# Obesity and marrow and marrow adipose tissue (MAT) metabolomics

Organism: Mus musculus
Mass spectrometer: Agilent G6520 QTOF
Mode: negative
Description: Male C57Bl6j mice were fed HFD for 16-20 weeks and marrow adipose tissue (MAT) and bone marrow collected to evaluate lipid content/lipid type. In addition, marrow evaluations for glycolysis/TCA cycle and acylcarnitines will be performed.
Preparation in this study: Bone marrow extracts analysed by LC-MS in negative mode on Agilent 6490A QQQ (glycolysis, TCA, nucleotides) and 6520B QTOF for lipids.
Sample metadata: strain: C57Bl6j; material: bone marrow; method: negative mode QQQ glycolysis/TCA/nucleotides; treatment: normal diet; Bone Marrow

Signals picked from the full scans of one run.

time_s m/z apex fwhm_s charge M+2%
335 330.962 1.0e4 78 1 -
336 740.874 7.4e3 66 - -
341 535.918 1.2e4 69 1 -
343 856.791 5.8e3 60 - -
344 593.877 1.0e4 66 - -
349 591.880 9.3e3 66 - -
351 386.924 1.9e4 71 1 -
352 798.833 6.8e3 62 - -
352 649.839 6.6e3 61 - -
353 651.836 9.3e3 60 - -
356 711.791 5.7e3 55 - -
358 446.880 1.6e4 63 - -
358 388.921 1.4e4 72 1 -
359 767.754 6.1e3 56 - -
361 504.839 1.2e4 55 - -
361 448.877 7.0e3 64 - -
361 769.750 5.9e3 54 - -
362 181.967 1.1e5 78 - -
362 502.842 8.9e3 54 - -
363 183.964 3.9e4 77 - -
365 444.883 1.6e4 64 - -
365 709.795 8.0e3 59 - -
366 299.883 9.0e3 52 - -
366 190.056 7.7e3 34 - -
366 564.795 7.1e3 45 - -
367 506.836 6.6e3 55 - -
368 1059.543 8.0e3 35 - -
369 680.712 7.5e3 41 - -
370 562.798 9.6e3 49 1 -
370 297.885 8.8e3 53 - -
372 116.973 1.2e4 85 - -
372 239.926 9.9e3 68 - -
372 1061.541 8.7e3 36 1 65
372 620.757 8.2e3 42 - -
372 622.754 6.7e3 46 - -
372 241.924 6.5e3 72 - -
372 560.801 5.8e3 53 - -
373 355.845 1.4e4 49 - -
373 166.019 9.7e3 40 - -
374 678.715 7.4e3 37 - -
375 738.670 6.8e3 36 - -
376 970.507 1.1e4 29 - -
376 968.510 5.9e3 29 - -
377 218.105 7.6e3 31 - -
377 796.631 5.9e3 33 1 83
378 357.842 1.9e4 48 - -
378 972.504 1.3e4 27 1 -
379 359.839 1.1e4 46 - -
379 247.043 7.4e3 106 - -
379 413.804 6.6e3 39 - -
381 974.501 9.4e3 27 1 50
381 417.798 7.8e3 40 - -
382 145.063 2.4e4 109 - -
382 415.801 1.1e4 39 - -
383 591.674 9.1e3 36 - -
383 531.719 7.8e3 36 - -
384 475.757 7.6e3 38 - -
385 473.760 8.8e3 35 - -
386 589.678 8.1e3 36 - -
386 533.716 8.0e3 33 - -
386 647.636 6.6e3 36 - -
387 593.672 5.8e3 38 - -
388 883.465 1.7e4 29 1 -
388 649.633 8.7e3 36 - -
388 707.593 6.8e3 30 1 93
388 651.631 6.4e3 36 - -
390 881.468 1.4e4 31 - -
390 524.303 9.0e3 40 1 -
390 887.461 7.9e3 31 - -
391 885.463 1.3e4 31 - -
392 879.472 7.0e3 32 - -
411 616.558 8.2e3 71 - -
413 737.469 6.5e3 64 - -
414 502.636 2.4e4 78 - -
414 972.301 9.0e3 65 - -
416 678.511 1.7e4 67 - -
416 1028.263 1.2e4 65 - -
416 386.718 1.0e4 80 - -
416 823.411 7.3e3 61 - -
416 650.531 6.6e3 64 - -
416 971.304 5.7e3 60 - -
417 92.929 3.3e4 94 - -
417 444.677 2.0e4 79 - -
417 620.552 1.5e4 69 - -
417 328.759 1.5e4 78 - -
417 324.765 9.5e3 79 - -
417 622.549 9.1e3 70 1 43
417 853.388 7.2e3 62 - -
417 1144.185 6.1e3 54 - -
417 735.473 5.8e3 63 - -
417 913.345 5.8e3 58 - -
418 504.634 1.8e4 78 - -
418 676.514 1.5e4 68 1 -
418 208.847 7.9e3 85 - -
418 793.433 6.9e3 64 - -
418 647.536 6.9e3 66 - -
418 914.343 6.0e3 65 1 -
419 1146.182 7.6e3 59 1 -
419 440.683 6.7e3 81 - -
420 270.800 4.3e4 81 - -
420 734.474 9.7e3 68 - -
420 648.533 9.6e3 62 - -
420 790.435 8.7e3 70 - -
420 795.429 8.7e3 60 - -
420 824.409 7.5e3 64 - -
420 882.368 6.7e3 62 - -
420 911.348 6.5e3 59 - -
421 796.426 2.4e4 68 1 59
421 94.926 2.1e4 94 - -
421 792.432 2.0e4 69 - -
421 150.888 1.8e4 88 - -
421 618.555 1.5e4 69 - -
421 736.471 1.3e4 67 - -
421 680.508 1.1e4 68 - -
421 738.467 9.7e3 67 1 52
421 912.346 8.9e3 61 - -
421 1026.266 8.5e3 63 - -
421 766.449 7.7e3 63 - -
421 800.420 7.3e3 66 1 36
422 268.803 6.5e4 81 - -
422 326.762 1.9e4 80 - -
422 558.599 1.9e4 77 - -
422 564.589 1.3e4 74 - -
422 446.674 1.2e4 80 - -
422 970.304 1.1e4 64 - -
422 384.721 1.0e4 79 - -
422 1030.260 1.0e4 66 1 -
422 765.451 7.8e3 64 - -
422 825.409 6.8e3 64 1 -
422 498.642 6.7e3 77 - -
422 767.448 6.6e3 63 1 -
423 266.806 3.9e4 81 - -
423 500.640 1.9e4 77 - -
423 649.532 8.3e3 65 - -
423 910.349 7.2e3 62 - -
423 764.452 6.9e3 60 - -
423 674.517 6.2e3 69 1 -
423 822.412 5.7e3 60 - -
424 679.510 7.2e3 63 - -
424 881.372 6.4e3 51 - -
424 883.368 6.2e3 31 - -
424 556.602 6.0e3 76 - -
425 152.885 1.9e4 87 - -
425 941.328 5.6e3 60 - -
425 999.287 5.6e3 57 - -
426 794.429 2.8e4 68 - -
426 566.587 5.7e3 73 - -
427 560.596 2.7e4 76 - -
427 968.307 9.1e3 65 - -
427 506.631 9.0e3 77 - -
427 1032.257 6.5e3 65 - -
427 619.553 5.9e3 68 - -
427 850.392 5.7e3 68 1 -
428 442.680 1.7e4 79 - -
428 854.386 1.0e4 64 - -
428 1086.224 6.9e3 58 - -
429 272.798 1.4e4 82 - -
429 330.756 6.9e3 79 - -
429 856.383 6.2e3 64 1 -
429 388.716 5.7e3 82 - -
430 1088.221 7.3e3 56 - -
431 852.389 1.0e4 65 - -
433 210.844 1.0e4 84 - -
436 562.593 2.3e4 78 - -
436 104.037 1.7e4 72 - -
442 132.014 1.2e4 73 - -
447 154.882 6.4e3 88 - -
450 154.064 2.9e4 75 - -
452 131.048 2.7e4 60 - -
462 124.008 2.4e4 10 1 6
463 181.967 5.7e3 10 - -
468 187.109 6.5e3 15 - -
469 300.042 1.8e4 126 1 -
469 221.014 5.7e3 4 - -
470 218.105 2.8e4 6 1 -
470 181.051 7.9e3 7 - -
470 469.103 7.3e3 16 - -
471 187.043 4.3e4 4 - -
471 128.036 3.9e4 31 - -
471 130.052 1.8e4 6 - -
471 189.041 1.4e4 7 - -
471 186.046 1.1e4 4 - -
471 148.982 6.2e3 6 - -
472 146.984 2.0e4 6 - -
472 335.081 1.0e4 5 - -
472 201.040 5.6e3 5 - -
473 171.029 7.9e3 6 - -
474 419.067 5.9e3 11 1 -
475 451.093 5.1e4 18 1 5
475 124.008 2.1e4 4 - -
475 450.096 1.3e4 18 - -
486 124.009 1.2e4 5 - -
487 304.941 7.5e3 146 - -
488 118.971 8.0e3 128 - -
492 386.944 5.9e3 115 - -
493 223.021 7.3e3 118 - -
494 116.973 2.4e4 121 - -
494 450.981 7.1e3 111 - -
497 345.017 1.0e4 112 - -
501 305.024 9.3e3 121 - -
502 410.989 1.1e4 110 - -
504 516.953 6.2e3 96 - -
504 492.992 5.8e3 96 - -
505 387.027 6.2e3 109 - -
508 434.950 7.8e3 113 - -
513 328.986 1.7e4 117 - -
516 352.947 9.9e3 143 - -
522 286.975 1.2e4 156 - -
525 246.983 1.9e4 158 - -
527 368.979 1.0e4 114 - -
527 392.940 6.1e3 140 - -
530 263.015 6.2e3 117 - -
531 181.011 1.1e4 184 - -
541 141.018 9.4e4 160 - -
564 59.015 2.2e4 182 - -
571 222.938 6.7e3 221 - -
581 135.031 1.8e4 13 1 -
589 173.010 1.7e4 46 - -
594 245.045 1.2e4 10 1 -
594 310.937 7.0e3 173 - -
594 262.931 6.3e3 210 - -
595 195.053 7.1e3 12 - -
600 270.945 1.0e4 162 - -
600 328.903 6.1e3 197 - -
601 286.894 7.3e3 143 - -
603 204.972 1.1e4 202 1 -
604 352.865 7.2e3 164 - -
608 228.934 7.9e3 89 - -
612 255.235 2.0e4 361 - -
618 151.028 1.8e5 23 1 1
620 669.463 1.9e4 13 1 12
626 188.941 1.1e4 95 - -
627 246.900 9.5e3 114 - -
630 287.053 6.8e3 20 1 -
650 180.928 6.5e3 164 - -
689 246.976 6.0e3 9 - -
694 189.004 6.1e3 29 - -
695 167.022 1.2e5 28 1 -
695 335.052 7.4e3 19 1 -
695 246.972 6.1e3 13 - -
698 124.012 7.0e3 37 - -
698 224.981 6.8e3 26 1 38
698 193.038 6.2e3 25 1 -
707 145.099 8.0e3 33 - -
719 283.266 1.5e4 367 - -
719 333.061 7.3e3 14 1 -
721 236.017 8.3e3 25 - -
722 211.972 1.2e4 24 1 37
723 189.990 1.2e4 25 - -
725 571.134 6.4e3 17 - -
728 500.051 7.7e3 16 1 -
729 345.030 2.0e4 19 1 -
729 309.034 1.9e4 17 1 -
730 287.052 8.4e4 15 1 2
730 301.067 6.2e4 19 1 -
730 323.049 2.7e4 19 1 -
730 154.013 2.3e4 24 - -
730 331.018 1.7e4 16 1 -
730 325.009 8.9e3 16 1 -
730 442.072 6.0e3 13 1 -
731 132.031 3.1e5 19 1 1
731 115.005 1.4e4 18 1 -
731 88.041 6.0e3 19 - -
732 346.992 1.4e4 17 1 13
732 339.024 1.3e4 20 - -
732 317.042 1.2e4 20 1 -
732 516.026 7.3e3 17 1 -
732 114.021 6.6e3 18 - -
733 303.026 1.7e4 14 1 -
736 361.005 1.5e4 20 - -
742 390.136 6.2e3 24 1 12
744 359.047 1.9e4 13 1 -
745 204.006 2.1e4 19 1 35
745 225.988 1.2e4 22 - -
745 544.057 9.7e3 11 1 -
745 566.039 7.7e3 12 1 -
746 146.047 4.5e5 15 1 1
746 315.083 7.9e4 12 1 -
746 128.036 4.4e4 17 1 -
746 337.065 3.2e4 12 1 -
746 375.021 2.9e4 13 1 11
746 369.013 8.8e3 13 - -
746 228.050 5.9e3 27 - -
747 353.039 3.5e4 12 1 11
747 102.057 3.3e4 16 - -
747 331.057 3.2e4 12 1 10
747 390.995 1.5e4 13 1 19
747 241.962 1.1e4 20 1 -
747 432.980 9.2e3 14 1 41
747 560.030 6.2e3 12 1 22
747 582.012 6.1e3 12 1 22
748 168.029 4.6e4 19 1 -
748 448.954 6.9e3 15 1 50
749 250.033 9.5e3 20 - -
749 266.005 8.7e3 19 1 -
750 184.003 1.3e4 18 1 -
766 116.973 5.6e3 72 - -
767 124.009 1.7e4 6 - -
768 160.063 1.0e4 11 1 -
774 124.009 9.1e3 4 - -
778 124.008 7.7e3 4 - -
783 124.008 9.8e3 3 - -
784 419.067 3.2e4 55 1 -
784 418.071 8.3e3 54 - -
785 523.081 9.4e3 11 1 -
785 525.069 7.9e3 11 - -
786 428.030 2.1e4 11 1 4
786 487.104 1.3e4 12 1 7
789 437.078 6.6e3 43 - -
803 124.009 6.3e3 4 - -
808 156.992 6.3e3 61 - -
816 151.028 7.2e3 4 - -
816 146.048 6.3e3 5 - -
817 124.009 4.9e4 5 - -
817 281.251 9.7e3 305 1 -
817 293.182 7.2e3 5 - -
817 167.022 6.6e3 4 - -
821 108.903 6.2e3 107 - -
824 248.975 3.0e4 117 - -
830 204.915 5.6e3 93 - -
832 220.889 9.8e3 29 - -
832 236.864 6.0e3 32 - -
877 168.044 2.5e4 18 - -
877 242.081 1.6e4 18 1 -
887 306.079 2.3e5 22 1 6
887 344.035 3.9e4 29 1 13
887 445.056 2.1e4 12 1 4
887 328.061 1.9e4 30 1 -
887 417.968 6.2e3 31 1 62
887 401.994 5.9e3 39 1 -
887 651.120 5.6e3 21 1 -
933 140.013 9.6e4 15 1 -
933 248.974 3.4e4 102 - -
933 197.972 7.2e3 17 - -
933 213.946 6.7e3 17 - -
934 318.989 2.0e4 11 1 11
934 78.960 1.1e4 12 - -
934 303.014 1.1e4 11 - -
934 281.032 9.1e3 10 1 -
934 481.990 6.4e3 10 1 12
934 497.964 5.7e3 11 1 24
951 824.383 1.5e4 10 1 11
992 318.079 4.0e4 16 1 8
992 356.035 6.1e3 15 - -
1008 188.057 7.5e3 8 - -
1013 174.042 1.1e5 10 1 2
1013 130.052 1.4e4 10 1 -
1023 187.099 1.2e4 9 1 -
1023 59.015 6.5e3 4 - -
1024 147.031 2.5e4 5 1 -
1024 135.031 1.1e4 6 1 -
1024 129.021 6.5e3 5 - -
1031 606.079 1.3e5 13 1 6
1031 644.034 2.6e4 14 1 13
1031 613.143 9.5e3 10 1 9
1031 302.535 7.5e3 14 1 -
1032 628.060 2.1e4 13 1 -
1041 133.015 1.7e5 9 1 1
1041 115.004 4.2e4 9 1 -
1041 275.024 1.9e4 9 1 -
1041 629.137 1.5e4 6 1 7
1041 71.015 7.6e3 10 - -
1041 137.028 6.3e3 12 - -
1046 565.051 6.1e4 10 1 5
1046 603.007 1.2e4 11 1 12
1046 587.033 1.0e4 10 1 -
1046 300.051 6.7e3 9 1 -
1050 784.153 8.6e3 10 1 13
1054 357.091 1.0e4 10 1 -
1054 588.076 6.8e3 8 1 -
1055 618.088 1.3e4 8 1 6
1068 171.007 5.5e4 7 1 2
1068 321.051 1.2e4 9 1 -
1068 275.090 6.0e3 8 - -
1069 382.103 1.1e4 10 1 -
1069 300.051 8.4e3 9 1 -
1075 229.012 1.2e4 9 1 -
1077 216.911 6.2e3 8 - -
1079 356.992 6.9e3 11 1 -
1081 259.024 2.5e4 10 1 3
1081 420.999 1.5e4 6 1 -
1083 583.061 7.2e3 7 1 -
1084 323.031 1.7e5 10 1 2
1085 647.069 2.0e4 7 1 7
1085 380.990 5.6e3 11 - -
1092 322.047 5.7e4 9 - -
1101 346.058 2.7e5 8 1 2
1101 693.122 3.9e4 6 1 7
1101 361.077 1.4e4 8 - -
1101 404.017 8.9e3 11 1 65
1101 384.014 8.0e3 9 1 -
1101 424.035 7.7e3 8 1 -
1101 368.040 7.7e3 8 1 -
1101 419.991 7.6e3 9 - -
1101 715.104 7.6e3 7 1 -
1101 731.078 6.6e3 7 1 17
1101 670.097 6.0e3 7 - -
1106 305.070 3.2e4 10 2 -
1107 611.148 2.7e5 10 1 13
1107 633.130 2.7e4 12 1 14
